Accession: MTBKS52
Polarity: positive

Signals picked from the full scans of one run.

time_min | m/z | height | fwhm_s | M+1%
6.40 | 873.191 | 6.1e1 | 4 | 64
6.40 | 760.240 | 8.2e0 | 4 | -
6.41 | 802.247 | 6.0e1 | 5 | -
6.41 | 547.298 | 3.8e1 | 4 | -
6.41 | 937.114 | 3.0e0 | 5 | -
6.42 | 187.972 | 8.1e0 | 3 | -
6.43 | 241.885 | 1.6e1 | 6 | -
6.43 | 139.989 | 1.3e1 | 2 | -
6.44 | 182.986 | 1.8e1 | 4 | -
6.44 | 1704.527 | 8.1e0 | 3 | -
6.44 | 236.936 | 7.1e0 | 4 | -
6.46 | 171.991 | 2.1e1 | 8 | -
6.46 | 100.505 | 1.5e1 | 4 | -
6.47 | 117.963 | 1.2e1 | 5 | -
6.48 | 114.983 | 1.3e1 | 4 | -
6.48 | 139.020 | 7.1e0 | 9 | -
6.48 | 170.971 | 4.1e0 | 5 | -
6.49 | 111.983 | 3.1e1 | 16 | -
6.49 | 110.017 | 2.9e1 | 6 | -
6.50 | 113.967 | 6.8e1 | 6 | -
6.51 | 128.956 | 7.3e1 | 4 | -
6.51 | 139.991 | 2.3e1 | 5 | -
6.51 | 153.976 | 8.1e0 | 3 | -
6.52 | 112.019 | 4.4e1 | 5 | -
6.53 | 141.963 | 5.6e1 | 7 | -
6.54 | 115.968 | 1.8e1 | 3 | -
6.55 | 141.004 | 8.1e0 | 4 | -
6.55 | 100.511 | 1.9e1 | 11 | -
6.57 | 172.000 | 1.7e1 | 4 | -
6.57 | 117.931 | 1.0e1 | 4 | -
6.58 | 128.954 | 6.7e1 | 8 | -
6.58 | 112.958 | 1.6e1 | 6 | -
6.59 | 113.963 | 6.5e1 | 5 | -
6.60 | 127.975 | 8.1e0 | 3 | -
6.60 | 249.066 | 6.1e0 | 3 | -
6.63 | 549.311 | 3.7e1 | 4 | -
6.63 | 114.973 | 1.4e1 | 9 | -
6.64 | 147.965 | 7.1e0 | 5 | -
6.65 | 113.966 | 7.5e1 | 7 | -
6.65 | 102.086 | 9.1e0 | 4 | -
6.66 | 154.994 | 2.4e1 | 4 | -
6.66 | 145.929 | 1.1e1 | 5 | -
6.66 | 131.934 | 7.1e0 | 4 | -
6.66 | 124.959 | 6.1e0 | 3 | -
6.67 | 110.023 | 2.7e1 | 6 | -
6.68 | 158.007 | 1.2e1 | 6 | -
6.68 | 112.511 | 5.0e0 | 8 | -
6.69 | 110.017 | 2.5e1 | 13 | -
6.71 | 172.983 | 1.0e1 | 4 | -
6.71 | 154.996 | 2.8e1 | 4 | -
6.71 | 1469.175 | 4.8e0 | 6 | -
6.72 | 145.942 | 1.7e1 | 3 | -
6.73 | 113.967 | 7.6e1 | 9 | -
6.74 | 159.964 | 1.7e1 | 4 | -
6.74 | 821.225 | 7.1e0 | 3 | -
6.77 | 112.016 | 4.4e1 | 6 | -
6.77 | 182.978 | 1.8e1 | 4 | -
6.77 | 114.076 | 1.1e1 | 4 | -
6.79 | 186.964 | 5.5e1 | 6 | -
6.80 | 144.984 | 8.1e0 | 9 | -
6.80 | 130.007 | 5.3e0 | 4 | -
6.82 | 285.173 | 1.8e1 | 4 | -
6.82 | 790.278 | 3.0e0 | 4 | -
6.82 | 141.966 | 8.0e1 | 6 | 13
6.82 | 153.988 | 6.1e0 | 5 | -
6.86 | 100.511 | 1.7e1 | 8 | -
6.87 | 143.966 | 1.4e1 | 4 | -
6.87 | 176.968 | 1.1e1 | 4 | -
6.87 | 149.958 | 9.1e0 | 5 | -
6.89 | 114.090 | 4.2e0 | 3 | -
6.91 | 117.960 | 8.1e0 | 4 | -
6.92 | 182.983 | 2.1e1 | 4 | -
6.93 | 110.021 | 2.3e1 | 3 | -
6.93 | 145.933 | 1.6e1 | 3 | -
6.93 | 137.980 | 1.1e1 | 4 | -
6.93 | 102.096 | 6.1e0 | 4 | -
6.94 | 159.966 | 2.3e1 | 4 | -
6.97 | 102.096 | 6.1e0 | 4 | -
6.98 | 139.034 | 6.1e0 | 3 | -
7.01 | 112.018 | 4.1e1 | 9 | -
7.01 | 110.018 | 2.8e1 | 18 | -
7.01 | 258.898 | 1.5e1 | 5 | -
7.01 | 114.073 | 1.2e1 | 9 | -
7.04 | 182.987 | 1.5e1 | 4 | -
7.04 | 113.013 | 8.9e0 | 9 | -
7.04 | 259.909 | 7.1e0 | 6 | -
7.06 | 114.965 | 9.1e0 | 4 | -
7.08 | 330.073 | 1.6e1 | 4 | -
7.08 | 430.019 | 1.0e1 | 5 | -
7.09 | 159.965 | 1.4e1 | 4 | -
7.09 | 258.917 | 5.4e0 | 4 | -
7.09 | 128.957 | 6.7e1 | 5 | -
7.10 | 137.985 | 9.0e0 | 2 | -
7.11 | 528.156 | 6.8e1 | 4 | -
7.12 | 102.509 | 8.1e0 | 5 | -
7.13 | 1461.428 | 2.3e1 | 6 | -
7.13 | 224.008 | 3.0e0 | 5 | -
7.14 | 301.071 | 4.5e1 | 6 | -
7.15 | 114.972 | 9.3e0 | 4 | -
7.15 | 475.333 | 9.1e0 | 4 | -
